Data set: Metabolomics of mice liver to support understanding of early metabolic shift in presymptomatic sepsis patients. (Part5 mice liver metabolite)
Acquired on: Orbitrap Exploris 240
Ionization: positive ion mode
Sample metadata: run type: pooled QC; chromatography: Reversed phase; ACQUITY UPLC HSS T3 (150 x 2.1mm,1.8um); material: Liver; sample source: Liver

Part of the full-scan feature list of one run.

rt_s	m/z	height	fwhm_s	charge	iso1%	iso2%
320	193.131	4.7e5	3	-	-	-
320	480.282	3.8e5	3	-	-	-
320	302.196	3.3e5	3	-	-	-
320	430.277	3.1e5	3	-	-	-
320	136.014	3.0e5	3	-	-	-
320	154.025	2.8e5	3	-	-	-
320	385.256	2.5e5	3	-	-	-
320	277.164	2.2e5	3	-	-	-
320	451.266	1.9e5	3	-	-	-
320	468.253	1.8e5	3	-	-	-
320	262.165	1.6e5	3	-	-	-
321	323.039	1.1e6	3	1	11	-
321	117.959	7.2e5	12	-	-	-
321	297.108	4.6e5	3	-	-	-
321	637.354	2.5e5	3	2	73	-
321	154.038	2.2e5	3	-	-	-
321	346.091	2.1e5	2	-	-	-
321	300.701	1.8e5	3	-	-	-
321	385.008	1.6e5	3	-	-	-
321	359.229	1.6e5	2	-	-	-
321	115.039	1.5e5	3	-	-	-
321	329.120	1.4e5	3	-	-	-
321	417.198	1.3e5	3	-	-	-
321	363.753	8.9e5	3	2	43	-
321	279.134	6.2e5	3	-	-	-
321	201.123	5.7e5	3	-	-	-
321	235.658	4.5e5	3	-	-	-
321	723.415	2.6e5	2	-	-	-
321	311.124	2.4e5	3	-	-	-
321	293.113	1.9e5	3	-	-	-
321	432.224	1.9e5	3	-	-	-
321	331.204	1.8e5	3	-	-	-
321	292.133	1.6e5	3	-	-	-
321	316.126	1.6e5	3	-	-	-
321	425.238	1.5e5	5	-	-	-
322	441.251	1.3e6	3	2	43	-
322	352.198	9.5e5	3	-	-	-
322	389.170	2.9e5	3	-	-	-
322	388.667	1.7e5	3	-	-	-
322	373.202	1.2e5	2	-	-	-
323	303.145	7.3e5	3	1	16	-
323	373.219	5.1e5	3	-	-	-
323	276.180	5.1e5	3	-	-	-
323	250.144	2.8e5	7	1	17	-
323	591.655	2.2e5	3	3	76	-
323	416.262	2.0e5	3	-	-	-
323	332.182	1.5e5	3	-	-	-
323	421.193	1.3e5	3	-	-	-
323	444.244	1.3e5	3	-	-	-
323	294.181	1.0e6	3	1	15	-
323	332.170	7.3e5	3	1	14	-
323	509.272	4.9e5	3	1	25	16
323	298.655	2.6e5	3	-	-	-
323	230.139	2.5e5	3	-	-	-
323	596.304	2.3e5	3	1	37	-
323	403.219	2.2e5	3	2	57	-
323	150.055	2.0e5	3	-	-	-
323	136.062	1.7e5	4	-	-	-
323	354.214	1.3e5	3	-	-	-
324	276.108	1.7e5	10	-	-	-
324	380.149	1.5e5	3	-	-	-
324	459.252	1.2e5	3	-	-	-
325	485.359	9.9e5	3	1	30	-
325	411.745	4.5e5	3	2	44	-
325	359.265	2.3e5	3	-	-	-
325	76.039	4.6e5	3	-	-	-
325	146.081	3.9e5	3	-	-	-
325	278.117	2.3e5	3	-	-	-
325	407.229	1.3e5	5	1	42	-
326	494.746	6.7e5	5	2	58	-
326	235.111	4.7e5	3	-	-	-
326	144.066	3.6e5	3	-	-	-
326	282.142	1.4e5	3	-	-	-
327	430.225	7.1e5	4	2	47	-
327	268.669	5.7e5	3	2	25	-
327	241.118	3.0e5	3	-	-	-
327	167.082	2.9e5	5	-	-	-
327	298.115	2.0e5	3	-	-	-
328	318.202	1.1e6	3	1	15	-
328	147.047	9.3e5	3	-	-	-
328	104.053	8.5e5	3	-	-	-
328	281.113	5.5e5	3	-	-	-
328	465.293	5.4e5	3	2	45	-
328	252.109	5.3e5	5	1	9	-
328	199.144	2.5e5	3	-	-	-
328	443.280	2.1e5	3	2	42	-
328	365.720	1.5e5	3	-	-	-
328	288.203	8.4e5	3	-	-	-
328	551.319	4.9e5	3	1	27	-
328	451.237	4.0e5	3	2	49	-
328	247.129	1.6e5	3	-	-	-
328	404.749	1.2e5	3	-	-	-
329	501.253	1.3e6	3	2	58	-
329	361.198	3.0e5	3	-	-	-
329	334.504	2.6e5	3	-	-	-
329	340.198	2.5e5	3	-	-	-
329	489.778	1.8e5	3	2	67	-
329	326.854	1.5e5	3	-	-	-
329	315.208	1.3e5	3	-	-	-
329	386.186	1.3e5	3	-	-	-
330	252.159	6.7e5	6	1	16	-
330	239.149	2.1e5	3	-	-	-
330	256.175	1.6e5	3	-	-	-
330	393.224	1.5e5	3	-	-	-
330	267.097	8.4e5	3	-	-	-
330	288.192	6.2e5	3	-	-	-
330	332.170	3.8e5	3	-	-	-
330	432.224	3.6e5	3	-	-	-
330	120.044	3.2e5	3	-	-	-
330	274.140	3.0e5	3	-	-	-
330	554.782	2.7e5	3	2	64	-
330	304.176	2.6e5	3	-	-	-
330	133.061	2.1e5	3	-	-	-
330	320.174	2.0e5	3	-	-	-
330	310.140	1.7e5	3	-	-	-
330	289.079	1.5e5	3	-	-	-
330	439.241	1.3e5	3	-	-	-
331	157.110	1.2e6	3	-	-	-
331	274.061	9.0e5	3	1	9	9
331	484.756	6.5e5	3	2	58	-
331	664.172	5.4e5	3	1	31	20
331	401.185	5.1e5	3	-	-	-
331	573.305	4.6e5	2	-	-	-
331	219.134	4.6e5	3	-	-	-
331	137.087	4.5e5	3	-	-	-
331	303.166	3.2e5	3	-	-	-
331	459.256	2.9e5	3	-	-	-
331	175.134	2.5e5	3	-	-	-
331	667.334	2.5e5	3	-	-	-
331	325.148	1.8e5	3	-	-	-
331	387.272	1.8e5	3	-	-	-
331	109.092	1.8e5	3	-	-	-
331	543.798	1.6e5	3	2	91	-
331	434.280	1.4e5	3	-	-	-
331	542.846	1.4e5	3	2	60	-
331	214.119	1.4e5	3	-	-	-
332	265.079	7.2e5	3	1	10	-
332	156.104	5.2e5	3	-	-	-
332	231.134	4.2e5	3	-	-	-
332	502.262	3.9e5	3	1	27	-
332	126.118	3.9e5	3	-	-	-
332	570.372	2.6e5	3	-	-	-
332	195.112	1.5e5	3	-	-	-
332	172.124	1.3e5	3	-	-	-
332	380.584	1.3e5	2	-	-	-
332	104.053	7.6e5	3	-	-	-
332	360.214	7.2e5	3	2	38	-
332	276.155	6.3e5	3	-	-	-
332	529.832	3.5e5	3	2	63	-
332	298.137	3.3e5	3	-	-	-
332	187.108	2.9e5	3	-	-	-
332	100.076	2.3e5	17	-	-	-
332	544.769	2.1e5	3	-	-	-
332	348.176	1.5e5	4	-	-	-
332	302.160	1.4e5	2	-	-	-
332	567.877	1.3e5	3	-	-	-
332	385.209	1.3e5	3	-	-	-
333	307.708	9.4e5	3	2	24	-
333	251.106	7.4e5	2	-	-	-
333	667.841	3.7e5	4	2	62	-
333	280.669	3.0e5	3	-	-	-
333	606.329	2.8e5	3	2	65	-
333	389.252	2.3e5	3	-	-	-
333	710.850	1.8e5	3	-	-	-
334	233.150	1.4e6	3	1	12	-
334	215.139	6.4e5	7	-	-	-
334	171.113	3.2e5	3	-	-	-
334	331.234	2.7e5	3	-	-	-
334	209.102	2.6e5	5	-	-	-
334	395.229	1.9e5	3	-	-	-
334	542.275	1.8e5	3	2	71	-
334	474.303	1.7e5	3	-	-	-
334	134.081	1.5e5	3	-	-	-
334	157.097	1.4e5	3	-	-	-
334	268.127	1.2e5	3	-	-	-
334	149.060	1.2e6	3	1	8	-
334	266.011	8.2e5	3	1	11	-
334	369.175	7.8e5	3	-	-	-
334	131.049	6.8e5	3	-	-	-
334	385.085	4.7e5	3	-	-	-
334	421.256	3.8e5	3	1	26	-
334	103.054	3.3e5	3	-	-	-
334	549.155	2.5e5	3	-	-	-
334	487.257	2.5e5	3	2	68	-
334	352.214	2.2e5	3	-	-	-
334	208.133	1.9e5	7	-	-	-
334	246.145	1.9e5	4	-	-	-
334	317.182	1.8e5	4	-	-	-
334	375.224	1.7e5	3	-	-	-
334	405.228	1.7e5	2	-	-	-
334	107.049	1.7e5	3	-	-	-
334	577.309	1.5e5	3	-	-	-
334	167.083	1.4e5	3	-	-	-
334	418.266	1.3e5	3	-	-	-
334	413.124	1.3e5	3	-	-	-
334	650.398	1.2e5	3	-	-	-
335	117.959	6.9e5	15	-	-	-
335	485.308	6.0e5	3	1	25	-
335	437.214	4.8e5	3	2	39	-
335	349.154	4.4e5	3	-	-	-
335	373.256	3.2e5	3	-	-	-
335	247.111	2.1e5	5	-	-	-
336	418.753	1.1e6	3	2	49	-
336	384.772	3.1e5	3	-	-	-
336	150.058	2.0e5	3	-	-	-
336	271.109	1.9e5	3	-	-	-
336	381.177	1.4e5	3	-	-	-
336	361.245	1.3e5	3	-	-	-
336	643.391	6.7e5	3	2	68	-
336	429.263	4.2e5	3	3	77	-
336	508.261	2.8e5	3	2	56	-
336	300.217	2.2e5	2	-	-	-
336	417.246	1.8e5	3	-	-	-
336	555.307	1.8e5	3	2	72	-
336	568.297	1.6e5	3	-	-	-
336	204.087	1.2e5	3	-	-	-
337	213.160	4.6e5	3	-	-	-
337	310.174	3.0e5	3	-	-	-
337	222.149	2.4e5	3	-	-	-
337	542.330	1.7e5	3	1	26	-
337	360.167	1.6e5	3	-	-	-
337	345.224	1.3e5	3	-	-	-
338	306.112	1.4e6	3	1	13	-
338	570.325	1.2e6	3	1	30	-
338	260.160	1.2e6	3	1	11	-
338	485.359	1.1e6	3	1	27	-
338	476.272	8.6e5	3	1	19	-
338	328.094	6.8e5	3	-	-	-
338	522.304	5.3e5	3	1	28	-
338	311.687	3.9e5	3	2	35	-
338	357.866	3.5e5	3	3	47	-
338	631.791	3.2e5	3	2	69	-
338	338.859	3.2e5	3	3	56	-
338	283.129	3.0e5	3	-	-	-
338	282.142	2.9e5	3	-	-	-
338	409.245	2.7e5	3	-	-	-
338	242.150	2.4e5	3	-	-	-
338	359.104	2.3e5	3	-	-	-
338	416.262	1.9e5	3	-	-	-
338	261.655	1.7e5	3	-	-	-
338	536.296	1.7e5	3	2	64	-
338	396.214	1.3e5	2	2	33	-
338	507.785	1.3e5	3	2	48	-
338	316.212	7.5e5	3	-	-	-
338	203.139	6.9e5	3	-	-	-
338	376.263	5.1e5	3	2	43	-
338	530.265	3.1e5	5	2	64	-
338	402.271	1.8e5	3	-	-	-
338	321.099	1.8e5	3	-	-	-
339	275.100	1.2e6	3	-	-	-
339	136.076	5.5e5	3	-	-	-
339	290.171	3.4e5	3	-	-	-
339	399.266	2.9e5	3	2	47	-
339	418.266	2.2e5	3	-	-	-
339	291.072	1.8e5	4	-	-	-
339	236.092	1.5e5	3	-	-	-
340	302.196	1.0e6	3	1	17	-
340	465.743	3.9e5	3	2	36	-
340	331.234	2.6e5	3	-	-	-
340	153.041	1.7e5	3	-	-	-
340	332.170	7.8e5	3	-	-	-
340	549.781	3.7e5	3	2	52	-
340	390.187	3.5e5	3	-	-	-
340	319.140	2.1e5	3	-	-	-
340	527.338	1.9e5	3	3	74	-
340	325.678	1.5e5	3	-	-	-
340	274.176	1.4e5	3	-	-	-
340	303.132	1.3e5	3	-	-	-
341	89.060	7.7e5	4	-	-	-
341	133.086	6.7e5	3	-	-	-
341	382.245	4.3e5	3	-	-	-
341	401.287	3.5e5	3	-	-	-
341	217.105	3.2e5	3	-	-	-
341	241.116	2.9e5	3	-	-	-
341	359.240	2.8e5	3	-	-	-
341	177.112	2.5e5	4	-	-	-
341	477.293	2.5e5	3	2	44	-
341	132.102	2.0e5	7	-	-	-
341	247.129	1.7e5	3	-	-	-
341	173.128	1.7e5	3	-	-	-
341	201.123	1.5e5	6	-	-	-
341	241.215	1.4e5	3	-	-	-
341	264.873	1.3e5	35	-	-	-
342	292.133	7.2e5	3	1	8	-
342	324.155	6.8e5	3	1	17	-
342	377.146	6.5e5	3	-	-	-
342	137.046	5.7e5	3	-	-	-
342	251.077	5.7e5	3	-	-	-
342	444.293	4.5e5	3	-	-	-
342	494.261	3.6e5	3	1	27	-
342	273.059	3.0e5	3	-	-	-
342	480.714	2.9e5	3	2	50	-
342	549.234	2.6e5	3	-	-	-
342	659.024	2.2e5	2	3	88	-
342	346.137	2.0e5	3	-	-	-
342	494.746	2.0e5	3	2	34	-
342	494.771	1.6e5	2	2	61	-
342	494.520	1.5e5	3	-	-	-
342	558.361	1.3e5	3	-	-	-
342	513.303	1.8e5	3	-	-	-
342	468.245	1.6e5	4	1	40	-
342	505.611	1.5e5	3	3	97	-
342	418.907	1.4e5	3	3	86	-
343	616.322	4.5e5	3	3	90	-
343	382.180	3.4e5	3	-	-	-
344	225.121	4.4e5	3	-	-	-
344	229.118	4.3e5	3	-	-	-
344	72.081	3.9e5	3	-	-	-
344	233.150	3.7e5	3	-	-	-
344	421.275	2.7e5	3	3	86	-
344	546.793	2.1e5	3	2	64	-
344	631.409	2.0e5	3	2	79	-
344	104.071	1.8e5	3	-	-	-
345	340.198	1.3e6	3	1	15	-
345	522.667	4.7e5	3	3	105	-
345	268.127	3.9e5	3	-	-	-
345	331.234	3.6e5	3	-	-	-
345	317.161	3.1e5	3	-	-	-
345	574.310	1.7e5	3	-	-	-
345	228.134	1.7e5	3	-	-	-
345	421.256	1.3e5	3	-	-	-
345	384.772	1.2e6	3	2	47	-
345	413.607	1.0e6	3	3	65	-
345	357.747	4.9e5	3	2	38	-
345	460.217	4.9e5	3	2	39	-
345	619.907	4.3e5	3	2	77	-
345	373.281	3.8e5	4	1	21	-
345	256.850	3.4e5	3	3	35	-
345	300.202	2.7e5	3	-	-	-
345	286.176	2.4e5	3	-	-	-
345	615.283	1.7e5	3	-	-	-
345	283.175	1.6e5	3	-	-	-
345	345.250	1.4e5	3	-	-	-
346	369.219	5.1e5	3	2	41	-
346	365.182	3.6e5	3	-	-	-
346	494.264	3.3e5	3	2	48	-
346	505.256	1.8e5	3	2	57	-
346	558.325	1.6e5	3	-	-	-
346	162.076	1.2e5	3	-	-	-
346	275.124	1.2e5	3	-	-	-
346	437.205	1.2e5	3	-	-	-
347	261.144	1.2e6	3	-	-	-
347	281.150	9.7e5	3	1	15	5
347	273.174	3.5e5	3	-	-	-
347	401.287	2.8e5	3	-	-	-
347	283.104	2.7e5	3	-	-	-
347	545.341	2.4e5	3	-	-	-
347	279.134	2.3e5	5	-	-	-
347	359.240	1.9e5	3	-	-	-
347	459.293	1.7e5	3	-	-	-
347	638.800	1.4e5	3	2	60	-
347	242.150	1.1e6	3	1	13	-
347	302.160	7.7e5	3	1	16	-
347	446.272	4.8e5	3	-	-	-
347	360.213	4.7e5	3	-	-	-
347	595.352	4.6e5	3	2	64	-
347	415.737	4.4e5	3	2	36	-
347	423.224	4.1e5	3	-	-	-
347	473.308	3.6e5	3	-	-	-
347	292.132	1.9e5	3	-	-	-
347	592.954	1.8e5	3	-	-	-
347	393.224	1.5e5	3	-	-	-
347	397.238	1.3e5	3	-	-	-
347	350.153	1.2e5	3	-	-	-
348	202.107	1.2e6	3	-	-	-
348	243.134	1.2e6	3	1	13	-
348	90.055	8.3e5	3	-	-	-
348	461.211	7.1e5	3	-	-	-
348	282.142	4.6e5	5	1	11	-
348	269.159	4.6e5	5	1	13	-
348	258.074	4.4e5	3	-	-	-
348	184.097	4.2e5	3	-	-	-
348	352.187	2.2e5	3	-	-	-
348	259.105	2.2e5	3	-	-	-
348	591.299	1.8e5	3	-	-	-
348	424.699	1.5e5	3	-	-	-
348	221.116	1.3e5	3	-	-	-
349	249.127	1.3e6	3	1	11	-
349	240.079	1.2e6	3	1	13	32
349	501.754	2.2e5	5	2	57	-
349	517.275	2.2e5	3	2	60	-
349	382.197	2.1e5	3	-	-	-
349	384.115	2.0e5	3	-	-	-
349	333.156	1.8e5	3	-	-	-
349	179.070	1.0e6	3	-	-	-
349	136.076	3.1e5	3	-	-	-
349	218.079	3.0e5	3	-	-	-
349	206.139	2.9e5	5	-	-	-
349	429.725	2.5e5	3	2	45	-
349	137.060	1.7e5	3	-	-	-
349	331.198	1.6e5	3	-	-	-
350	265.122	6.7e5	3	-	-	-
350	221.170	5.1e5	3	2	26	-
350	288.192	2.5e5	5	-	-	-
350	297.145	2.3e5	3	-	-	-
350	340.150	1.8e5	3	-	-	-
350	362.132	1.6e5	3	-	-	-
350	657.357	1.4e5	3	-	-	-
350	652.855	1.4e5	3	-	-	-
350	193.138	1.3e5	3	-	-	-
